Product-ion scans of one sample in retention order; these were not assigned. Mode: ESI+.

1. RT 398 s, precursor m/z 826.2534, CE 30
peaks = [(184.0734, 100), (124.9996, 2)]

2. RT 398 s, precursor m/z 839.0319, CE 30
peaks = [(184.0731, 100), (185.0765, 5), (524.3156, 3), (124.9995, 2)]

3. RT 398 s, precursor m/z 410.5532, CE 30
peaks = [(345.4546, 100), (66.0137, 97), (84.4497, 88), (96.3845, 86), (225.5650, 85), (69.5916, 76), (297.9462, 75), (229.0284, 75)]

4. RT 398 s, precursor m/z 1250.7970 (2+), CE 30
peaks = [(184.0732, 100), (665.4564, 35), (524.3135, 22), (848.5195, 15), (789.4480, 14), (666.4601, 13), (849.5157, 10), (826.5388, 8), (790.4481, 6), (525.3163, 5), (827.5416, 4), (1150.7256, 2), (667.4689, 2), (948.5739, 2), (185.0776, 2), (2076.8545, 2), (643.4747, 2)]

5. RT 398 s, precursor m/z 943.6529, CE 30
peaks = [(184.0732, 100), (524.3118, 14), (300.0135, 6), (301.0139, 5), (124.9999, 4), (826.5432, 4), (525.3159, 3), (185.0784, 2)]

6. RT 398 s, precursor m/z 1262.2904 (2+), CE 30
peaks = [(665.4532, 100), (666.4586, 50), (849.5215, 37), (848.5198, 33), (789.4487, 27), (790.4554, 20), (667.4568, 10), (850.5344, 7), (791.4557, 7), (644.4703, 6), (945.6684, 6), (643.4756, 6), (803.0570, 5)]

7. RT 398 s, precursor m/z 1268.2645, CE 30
peaks = [(524.3146, 100), (184.0733, 82), (525.3198, 32), (198.0899, 19), (363.9860, 17), (1007.4543, 8), (325.0484, 7), (364.9852, 7), (360.1483, 7), (1070.3093, 7), (181.0260, 6)]

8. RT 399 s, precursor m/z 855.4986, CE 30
peaks = [(184.0732, 100), (524.3114, 28), (185.0764, 10), (525.3185, 9), (181.0271, 6), (125.0001, 5), (159.0348, 4), (163.0169, 3), (741.6005, 3), (449.3734, 3), (440.6566, 3), (667.1730, 3)]

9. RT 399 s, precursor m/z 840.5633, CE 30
peaks = [(184.0731, 100), (185.0771, 10), (769.0216, 3), (199.3552, 3), (206.2890, 3)]

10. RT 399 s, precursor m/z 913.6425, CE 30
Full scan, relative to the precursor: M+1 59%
peaks = [(184.0731, 100), (170.2280, 48), (201.8631, 47), (118.7661, 47), (392.4424, 45)]

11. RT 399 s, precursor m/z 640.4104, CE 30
peaks = [(549.7402, 100), (123.1158, 95), (108.7297, 92), (75.8065, 87), (77.5268, 84)]

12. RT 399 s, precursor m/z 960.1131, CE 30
peaks = [(184.0739, 100), (942.6203, 100), (942.1339, 91), (233.0185, 45), (128.0720, 36), (864.2675, 33), (333.6701, 31), (159.8508, 31)]

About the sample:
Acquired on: Thermo Orbitrap ID-X Tribrid
Run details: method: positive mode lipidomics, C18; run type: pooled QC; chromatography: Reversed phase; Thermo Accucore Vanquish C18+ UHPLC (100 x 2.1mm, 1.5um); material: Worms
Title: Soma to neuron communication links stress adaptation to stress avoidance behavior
